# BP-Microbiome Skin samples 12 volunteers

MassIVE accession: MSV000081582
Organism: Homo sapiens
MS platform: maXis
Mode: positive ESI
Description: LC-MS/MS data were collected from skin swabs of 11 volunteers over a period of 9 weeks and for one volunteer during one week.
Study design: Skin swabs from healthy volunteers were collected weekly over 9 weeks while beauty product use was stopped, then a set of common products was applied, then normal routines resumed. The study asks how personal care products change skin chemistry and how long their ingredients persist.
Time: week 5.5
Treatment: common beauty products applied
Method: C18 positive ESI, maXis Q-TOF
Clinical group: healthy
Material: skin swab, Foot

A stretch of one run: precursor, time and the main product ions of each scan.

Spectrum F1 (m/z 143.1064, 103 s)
83.116;39
88.025;48
96.087;38
100.032;35
102.034;33
107.085;32
125.020;38
125.090;36
126.103;34
143.108;100

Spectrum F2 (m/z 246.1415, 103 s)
76.080;22
98.993;29
144.081;22
166.808;21
183.113;57
211.140;25
229.119;100
230.120;21
236.119;24
236.960;21

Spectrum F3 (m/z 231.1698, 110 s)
116.069;9
132.099;20
184.117;17
187.940;17
194.973;10
195.195;8
197.077;13
199.167;19
213.111;33
231.170;100

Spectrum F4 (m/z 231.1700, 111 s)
97.062;26
109.949;28
115.039;24
177.157;27
203.168;30
208.981;33
218.047;27
218.070;33
229.155;32
231.171;100

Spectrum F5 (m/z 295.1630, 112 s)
86.098;100
100.941;65
125.036;44
173.074;34
182.086;39
233.102;42
248.117;53
259.112;35
278.233;49
278.913;42

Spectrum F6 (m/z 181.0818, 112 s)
101.964;39
136.079;33
141.959;34
148.975;40
157.978;42
159.968;100
162.005;35
162.092;36
177.982;34
181.078;73

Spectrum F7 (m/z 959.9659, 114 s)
338.980;48
481.064;45
509.706;34
636.096;32
639.983;48
679.287;34
715.051;50
857.706;32
913.125;37
959.953;100

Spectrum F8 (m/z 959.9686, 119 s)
293.212;39
581.958;37
637.682;33
665.468;48
678.983;54
714.239;41
759.033;35
804.822;37
808.622;39
959.971;100

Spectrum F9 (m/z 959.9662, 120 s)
184.090;79
399.142;100
441.937;86
454.144;98
458.318;83
500.223;90
582.927;90
639.053;97
855.937;88
945.187;85

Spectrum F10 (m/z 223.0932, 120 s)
110.064;34
141.955;26
159.968;37
160.971;11
176.074;35
181.082;29
183.961;33
205.049;28
223.096;100

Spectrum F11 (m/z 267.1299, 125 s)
112.073;21
120.082;31
121.080;24
135.110;23
139.118;33
147.108;23
151.076;32
175.115;21
233.147;21
267.131;100

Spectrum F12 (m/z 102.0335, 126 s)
88.027;100
97.031;91

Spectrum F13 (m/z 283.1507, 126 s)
111.080;38
119.082;29
129.040;40
135.119;31
145.049;37
195.087;32
223.149;33
247.176;31
266.142;32
283.153;100

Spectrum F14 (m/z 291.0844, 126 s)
130.065;57
139.041;100
141.097;59
160.061;65
163.043;78
187.137;67
218.065;64
237.107;66
244.150;60
251.101;66

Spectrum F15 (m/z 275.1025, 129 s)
116.032;34
162.039;92
178.095;34
185.080;38
186.081;40
202.086;100
203.095;33
214.178;36
224.020;36
256.908;41

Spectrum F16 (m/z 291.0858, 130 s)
101.061;31
123.048;81
137.060;29
139.039;100
147.043;29
152.078;29
166.090;31
167.109;32
169.052;30
207.059;28

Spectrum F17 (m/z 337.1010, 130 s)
88.047;64
137.060;100
165.049;69
185.076;43
257.068;43
306.064;45
317.914;50
319.117;39
321.141;61
337.106;66

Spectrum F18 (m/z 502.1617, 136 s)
137.057;57
157.110;57
171.033;67
187.091;91
215.060;58
215.136;67
243.145;67
281.109;56
499.401;56
502.161;100

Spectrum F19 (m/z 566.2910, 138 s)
239.144;25
252.160;25
257.170;24
283.155;50
297.211;26
338.190;23
403.229;56
417.080;25
421.215;22
566.295;100

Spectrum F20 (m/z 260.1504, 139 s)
125.060;21
132.100;34
146.049;28
151.045;24
197.105;21
197.131;43
199.024;25
243.136;100
244.134;22
245.145;24

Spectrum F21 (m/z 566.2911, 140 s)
182.046;23
219.008;27
239.159;23
385.073;28
403.238;52
427.090;24
432.146;29
464.282;30
537.157;25
566.293;100

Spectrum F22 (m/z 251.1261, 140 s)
86.098;21
108.965;23
111.043;23
121.040;21
155.073;25
173.078;27
234.038;21
235.117;34
245.164;21
251.128;100

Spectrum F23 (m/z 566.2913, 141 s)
115.089;23
239.152;26
257.096;13
321.147;19
332.160;14
385.209;14
403.225;57
404.233;15
563.123;23
566.293;100

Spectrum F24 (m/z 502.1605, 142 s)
147.045;41
211.088;23
213.103;27
246.086;22
258.139;27
307.983;29
312.152;26
317.082;25
445.073;25
502.166;100

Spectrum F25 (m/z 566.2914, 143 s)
175.073;28
177.099;28
185.100;27
251.125;27
295.125;24
304.143;27
319.024;24
340.156;24
401.154;28
566.291;100

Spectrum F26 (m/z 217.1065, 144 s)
155.066;41
180.074;40
181.081;35
183.096;33
195.062;47
198.184;37
199.095;28
199.134;47
200.100;27
217.106;100

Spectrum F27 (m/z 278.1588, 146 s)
105.068;78
120.079;73
149.067;64
151.084;73
180.096;100
207.140;74
223.140;68
227.041;75
235.006;71
263.211;74

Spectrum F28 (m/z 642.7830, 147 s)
175.128;88
181.063;77
186.086;72
261.119;80
263.127;82
331.189;76
396.144;94
415.157;74
632.781;77
642.791;100

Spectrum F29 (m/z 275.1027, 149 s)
129.051;24
137.060;29
159.092;65
181.122;25
183.091;27
184.075;63
202.087;100
203.091;35
231.115;29
258.074;28

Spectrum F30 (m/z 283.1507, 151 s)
87.041;26
166.057;25
179.073;25
185.124;26
201.097;24
221.128;24
261.062;28
265.142;52
266.261;26
283.151;100

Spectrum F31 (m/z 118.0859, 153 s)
118.043;14
118.087;100
118.175;5

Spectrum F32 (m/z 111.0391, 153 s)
87.007;100
96.007;62
99.016;50
99.086;24
100.042;78
101.005;58
103.965;77
105.016;55

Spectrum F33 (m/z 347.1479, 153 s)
86.096;48
155.073;49
193.051;44
207.083;44
211.074;100
215.130;51
218.076;47
226.100;44
251.101;58
311.129;51

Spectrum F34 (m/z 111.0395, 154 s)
88.021;85
99.011;95
111.038;100

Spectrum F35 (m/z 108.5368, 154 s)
87.002;36
87.425;6
97.513;36
98.514;100
100.265;12

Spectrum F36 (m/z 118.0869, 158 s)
113.962;13
118.086;100

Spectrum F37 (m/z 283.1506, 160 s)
100.993;22
127.076;23
176.119;26
183.110;32
189.089;23
201.038;26
265.137;28
269.169;28
280.852;23
283.151;100

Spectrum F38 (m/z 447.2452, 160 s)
148.069;51
173.095;58
219.129;56
245.183;62
265.144;100
267.161;53
316.150;81
407.128;50
429.236;64
431.214;49

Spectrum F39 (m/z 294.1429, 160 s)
120.079;48
133.051;23
150.064;24
166.087;58
231.115;24
254.020;22
271.749;25
277.119;100
277.193;24
278.122;54

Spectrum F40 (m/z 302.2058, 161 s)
113.062;32
132.101;42
143.118;88
170.031;27
171.113;100
181.052;35
250.104;32
283.167;28
285.136;27
300.700;32

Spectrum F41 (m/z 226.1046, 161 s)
99.042;28
99.084;23
113.022;29
137.100;33
139.116;27
149.058;51
159.007;29
177.057;30
193.123;34
226.108;100

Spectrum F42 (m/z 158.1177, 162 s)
113.967;65
139.057;40
141.091;100
158.119;83

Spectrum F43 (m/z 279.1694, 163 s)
86.096;32
120.083;43
166.085;21
167.088;20
186.064;17
204.048;17
218.111;16
237.070;16
276.088;17
279.167;100

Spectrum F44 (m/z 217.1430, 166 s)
116.058;34
135.079;32
137.057;29
182.097;43
189.097;30
189.970;29
198.108;28
200.210;35
207.086;45
217.145;100

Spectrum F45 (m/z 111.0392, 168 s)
88.023;85
97.027;100
99.017;93
111.042;81

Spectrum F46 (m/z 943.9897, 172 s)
235.045;58
271.103;66
323.153;70
352.158;64
395.207;70
425.157;66
427.188;64
639.601;58
659.747;64
943.984;100

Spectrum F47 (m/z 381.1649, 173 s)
130.834;54
163.076;45
174.028;51
279.152;62
308.157;45
319.164;46
323.192;48
345.143;61
354.228;55
363.161;100

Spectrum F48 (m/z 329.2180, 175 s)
116.071;25
137.060;25
149.060;28
151.073;37
156.955;25
194.072;26
237.085;31
238.095;25
311.133;55
329.218;100

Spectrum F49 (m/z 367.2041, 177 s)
116.069;46
183.228;43
190.085;54
217.041;44
236.140;71
261.099;47
277.119;50
319.187;46
347.178;52
367.209;100

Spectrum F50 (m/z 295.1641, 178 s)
111.055;35
121.043;35
122.106;31
126.063;26
139.051;60
140.053;31
155.105;34
284.046;35
286.107;27
295.163;100

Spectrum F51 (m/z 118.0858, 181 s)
81.069;25
118.086;100

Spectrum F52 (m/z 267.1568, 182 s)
113.062;11
133.107;9
142.062;10
173.137;10
191.102;9
222.102;11
227.092;12
247.244;8
251.120;9
267.155;100

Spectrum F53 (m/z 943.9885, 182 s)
211.142;55
225.041;34
270.135;32
349.124;38
473.105;32
601.156;32
605.038;32
610.812;37
630.198;36
943.995;100

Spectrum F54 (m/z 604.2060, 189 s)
181.051;76
260.053;39
287.177;40
299.096;34
367.173;35
436.766;38
457.071;47
474.199;34
572.810;41
604.206;100

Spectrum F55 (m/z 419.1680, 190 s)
145.065;52
167.114;70
175.149;70
205.091;56
223.098;52
291.064;60
307.097;57
338.142;55
383.147;100
401.167;97

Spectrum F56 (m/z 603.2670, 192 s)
167.070;21
227.061;26
245.069;35
259.092;14
263.078;28
415.164;100
416.169;47
417.163;17
433.192;15
434.168;15

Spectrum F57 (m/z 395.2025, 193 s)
133.100;96
153.023;70
186.032;82
200.142;77
249.164;75
289.131;100
333.164;85
343.143;79
349.101;79
393.204;87

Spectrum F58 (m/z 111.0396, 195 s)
77.997;95
82.057;27
88.021;82
96.013;100

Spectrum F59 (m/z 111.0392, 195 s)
81.934;6
96.008;44
97.031;39
99.012;100
100.068;6
109.038;32

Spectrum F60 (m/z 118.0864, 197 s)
117.965;16
118.085;100

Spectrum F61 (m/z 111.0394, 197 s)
87.008;80
96.011;61
97.028;100
99.013;94

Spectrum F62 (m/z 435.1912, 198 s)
107.049;53
108.056;7
121.039;11
133.064;12
137.099;7
139.052;26
208.100;6
330.054;6
376.847;8
435.190;100

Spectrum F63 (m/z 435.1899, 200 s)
107.050;18
139.050;76
166.141;12
167.076;11
181.045;27
219.128;10
350.797;10
356.123;10
379.262;11
435.191;100

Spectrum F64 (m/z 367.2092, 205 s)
127.116;65
133.102;45
175.112;43
202.085;58
224.136;48
327.031;50
347.165;48
351.237;47
365.194;69
367.204;100

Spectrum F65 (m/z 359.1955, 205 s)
129.071;56
163.083;64
181.127;55
201.129;54
214.154;49
279.109;52
297.122;52
308.098;51
342.175;100
359.193;100

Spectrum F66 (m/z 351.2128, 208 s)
143.109;43
152.107;34
192.078;35
222.081;33
226.960;28
236.131;29
252.176;31
293.150;35
300.921;35
351.210;100

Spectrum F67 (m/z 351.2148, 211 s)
94.031;19
133.031;14
140.069;26
145.097;15
184.076;15
235.155;17
296.133;14
299.171;19
313.178;14
351.216;100

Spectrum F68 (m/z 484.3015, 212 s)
156.074;24
157.122;22
183.101;22
183.123;23
201.162;24
319.156;22
371.238;29
436.072;27
450.187;22
484.301;100

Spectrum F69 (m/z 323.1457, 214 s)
123.081;22
151.071;22
211.058;21
230.118;18
264.978;22
283.172;18
288.992;19
306.168;19
321.147;17
323.144;100

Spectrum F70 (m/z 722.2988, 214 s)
137.062;25
181.050;100
199.059;30
325.091;17
343.099;38
344.097;17
361.111;19
427.303;19
479.356;17
521.301;18

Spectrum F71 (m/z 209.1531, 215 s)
84.051;51
93.073;47
105.033;100
119.089;51
149.059;73
157.040;50
165.126;44
175.098;36
192.135;47
209.157;54

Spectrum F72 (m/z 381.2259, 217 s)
115.073;45
121.095;31
161.137;37
177.131;41
193.027;40
195.126;42
277.163;34
291.173;35
315.201;34
379.215;100

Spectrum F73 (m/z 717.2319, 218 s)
99.040;43
167.073;44
181.047;100
183.058;43
189.091;48
277.083;36
307.160;38
308.070;34
429.031;37
714.748;36

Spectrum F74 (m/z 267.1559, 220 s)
101.101;63
118.028;56
123.081;100
136.086;62
147.064;68
178.990;52
181.057;62
205.154;51
213.123;54
267.155;79

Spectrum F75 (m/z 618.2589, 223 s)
97.066;38
191.071;40
275.065;38
313.076;43
327.754;38
335.101;38
339.123;45
374.224;49
616.253;51
618.255;100

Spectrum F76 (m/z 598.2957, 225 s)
184.075;100
233.080;46
245.808;37
263.156;33
274.120;35
310.941;33
346.155;35
421.264;34
440.759;34
598.301;55

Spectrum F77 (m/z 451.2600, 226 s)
131.071;26
134.086;31
155.093;28
164.108;26
171.121;30
173.114;29
295.692;32
313.122;24
449.245;34
451.264;100

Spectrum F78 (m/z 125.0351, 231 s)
106.999;100

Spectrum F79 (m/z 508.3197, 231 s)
132.051;56
142.090;62
175.101;54
199.127;62
221.143;66
243.151;100
270.037;67
324.122;52
351.214;54
455.216;54

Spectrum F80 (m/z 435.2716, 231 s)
95.084;66
107.061;65
190.064;91
205.087;86
206.066;65
265.111;100
330.118;82
361.757;65
381.181;60
398.176;68

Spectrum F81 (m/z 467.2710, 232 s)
118.093;17
155.108;17
185.081;16
228.130;16
289.107;18
383.121;17
411.193;17
465.241;17
465.279;21
467.276;100

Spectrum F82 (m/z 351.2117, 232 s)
85.066;28
151.108;34
153.087;23
189.124;34
204.943;26
212.128;24
213.140;35
299.126;23
349.209;23
351.213;100

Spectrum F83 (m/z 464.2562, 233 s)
139.047;68
167.075;64
201.068;66
245.148;64
275.131;100
413.230;74
413.260;67
429.208;66
429.266;79
439.270;67

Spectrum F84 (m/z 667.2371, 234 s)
131.048;44
158.118;46
259.150;41
315.081;41
400.218;50
453.254;40
457.263;44
538.240;44
665.374;56
667.235;100

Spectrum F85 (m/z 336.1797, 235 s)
120.080;59
121.084;58
124.080;57
166.081;79
192.152;56
222.114;60
290.176;68
319.212;72
319.285;66
336.184;100

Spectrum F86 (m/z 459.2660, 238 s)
125.091;42
173.064;50
189.105;45
289.137;49
305.149;48
380.243;44
394.756;52
414.275;48
416.264;100
417.278;62

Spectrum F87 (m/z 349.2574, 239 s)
89.063;42
107.048;41
113.092;42
117.095;47
139.112;43
172.108;42
278.226;49
295.230;100
313.236;48
347.102;42

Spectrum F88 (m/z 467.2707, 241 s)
82.967;23
137.060;29
157.105;23
191.013;23
195.140;23
431.230;24
449.263;24
465.223;39
465.250;31
467.274;100

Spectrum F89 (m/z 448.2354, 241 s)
139.108;62
149.988;55
153.094;100
157.087;54
165.090;86
191.029;60
273.116;56
431.244;76
432.244;66
448.232;60

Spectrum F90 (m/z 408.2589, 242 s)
129.092;33
139.076;36
157.089;34
217.137;34
245.141;46
267.167;39
373.220;100
374.224;54
391.239;35
406.202;34

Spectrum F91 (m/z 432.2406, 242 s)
85.051;42
120.062;33
159.117;36
183.085;41
187.128;36
213.143;34
289.164;37
294.220;36
377.225;37
432.236;100

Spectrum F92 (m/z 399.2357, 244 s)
95.091;24
154.129;22
175.110;21
285.226;21
285.780;24
339.081;25
365.206;26
375.929;24
397.221;65
399.235;100

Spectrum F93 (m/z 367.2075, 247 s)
99.044;45
139.050;47
140.067;59
143.099;70
229.179;41
322.242;45
331.228;57
351.188;41
365.133;59
367.206;100

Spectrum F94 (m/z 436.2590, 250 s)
171.101;32
189.112;29
213.111;27
227.128;72
231.122;32
232.127;24
245.137;100
383.205;56
401.215;99
402.218;25

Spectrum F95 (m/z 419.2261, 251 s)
171.100;39
189.117;40
227.127;61
231.119;93
232.135;56
245.137;50
286.122;41
401.219;100
403.218;65
410.142;45

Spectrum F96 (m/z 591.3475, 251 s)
133.091;13
177.115;11
233.135;12
237.159;13
278.190;100
279.192;28
331.120;13
414.773;14
425.268;12
586.599;12

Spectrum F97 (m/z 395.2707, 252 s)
115.054;40
118.087;100
119.093;42
155.105;45
201.088;37
239.162;37
289.185;82
292.249;36
352.199;42
357.738;45

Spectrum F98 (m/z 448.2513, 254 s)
126.099;28
133.088;29
171.098;29
206.137;29
227.130;100
228.131;42
242.231;31
245.139;39
249.104;28
285.183;30

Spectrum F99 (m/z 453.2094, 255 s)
143.104;41
172.142;41
217.129;49
233.147;39
259.076;47
332.214;42
365.294;49
399.244;40
451.271;100
453.215;95

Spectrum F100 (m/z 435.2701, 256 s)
123.078;43
139.116;56
149.065;55
213.114;54
213.178;52
236.920;43
433.215;62
433.230;42
433.258;83
435.269;100

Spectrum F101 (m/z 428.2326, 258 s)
85.064;55
98.063;54
129.067;60
151.076;53
193.123;62
283.152;54
288.171;62
315.988;68
350.198;70
428.228;100

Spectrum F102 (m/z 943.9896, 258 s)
193.123;36
236.037;39
250.113;41
352.247;42
409.216;38
415.911;42
419.230;36
479.204;37
818.140;38
943.987;100

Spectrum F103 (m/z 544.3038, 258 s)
140.071;100
149.089;42
169.101;47
335.213;48
340.923;45
363.192;47
384.242;43
401.055;42
479.369;45
509.289;44

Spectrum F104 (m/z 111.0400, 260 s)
87.002;61
88.027;45
88.083;7
97.031;48
99.012;100
100.030;14
102.036;59

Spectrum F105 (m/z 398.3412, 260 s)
174.054;13
252.154;11
260.730;13
286.231;11
347.184;13
347.228;12
355.055;15
380.251;12
393.225;13
398.342;100

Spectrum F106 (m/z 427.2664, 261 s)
108.056;15
119.082;14
159.069;14
191.145;15
232.131;15
357.242;15
367.215;17
411.298;23
425.217;26
427.265;100

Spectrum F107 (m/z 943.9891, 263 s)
147.074;92
185.130;100
301.038;89
499.178;94
551.091;86
595.807;89
597.347;86
652.993;92
726.028;100
775.203;89

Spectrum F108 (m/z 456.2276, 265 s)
191.123;68
202.014;54
215.124;53
239.125;100
240.136;59
247.097;55
299.158;58
357.201;64
439.208;58
454.330;55

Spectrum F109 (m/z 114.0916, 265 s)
84.962;10
114.092;100

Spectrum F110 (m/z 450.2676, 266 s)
93.068;37
123.081;44
139.059;46
171.100;41
189.110;63
213.121;45
227.128;100
245.138;64
415.225;73
450.261;53

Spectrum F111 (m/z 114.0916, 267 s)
107.375;16
114.091;100

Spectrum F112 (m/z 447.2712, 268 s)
125.099;16
171.100;16
189.113;17
227.128;77
228.153;11
245.140;100
281.228;11
397.221;40
415.232;95
433.241;12

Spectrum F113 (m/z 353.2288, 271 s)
146.058;33
193.159;29
217.152;36
219.172;28
220.933;37
225.146;28
290.156;34
333.149;31
335.836;37
353.225;100

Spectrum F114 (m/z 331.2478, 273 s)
95.087;55
114.090;58
124.053;58
137.060;53
149.059;100
150.974;54
182.075;47
189.045;52
278.219;44
287.197;47

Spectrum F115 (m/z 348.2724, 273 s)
133.098;67
145.118;57
155.105;70
250.157;64
255.095;69
257.801;63
280.043;56
287.196;100
295.227;80
311.218;62

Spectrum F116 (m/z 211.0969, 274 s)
81.035;57
82.026;49
143.997;74
149.059;73
162.997;60
171.988;51
175.095;94
193.122;100
195.123;76
196.130;52

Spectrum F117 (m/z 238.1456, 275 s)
105.034;38
109.102;46
120.089;42
163.073;58
177.131;37
178.123;69
216.105;66
220.145;55
228.121;37
238.142;100

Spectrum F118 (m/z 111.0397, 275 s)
96.009;78
99.014;100
108.864;25
109.030;54
